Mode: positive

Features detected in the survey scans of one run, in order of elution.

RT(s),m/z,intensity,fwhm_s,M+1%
889,433.240,3.4e1,12,27
889,503.238,2.1e1,5,-
889,269.107,2.0e1,6,-
889,244.893,2.0e1,5,-
889,640.125,1.7e1,8,-
889,536.517,1.5e1,4,-
889,586.558,1.3e1,5,-
889,449.268,6.9e1,32,-
889,967.560,6.7e1,21,-
889,512.233,3.2e1,4,-
889,576.551,1.8e1,10,-
889,658.635,1.6e1,4,-
890,496.492,2.6e1,4,-
890,550.531,1.9e1,7,-
890,579.580,1.3e1,3,-
890,1024.461,3.0e1,5,-
890,580.574,2.0e1,4,-
890,101.011,1.5e1,11,-
890,504.455,1.3e1,3,-
891,271.103,6.3e1,4,-
891,542.211,4.7e1,8,-
891,968.565,3.4e1,23,62
891,1022.470,2.8e1,9,-
891,592.581,2.4e1,6,-
891,988.522,2.3e1,7,-
891,312.268,4.2e1,11,-
891,687.135,3.1e1,27,-
891,510.509,2.7e1,7,-
891,552.558,2.5e1,3,-
891,536.197,2.2e1,6,-
891,540.699,2.1e1,4,-
891,538.205,2.1e1,5,119
892,291.616,3.8e1,10,-
892,636.633,2.5e1,4,-
892,562.538,2.4e1,4,-
892,482.484,2.2e1,5,-
892,988.499,2.2e1,4,-
892,450.267,2.1e1,6,-
892,613.224,1.9e1,10,-
892,498.512,1.8e1,6,-
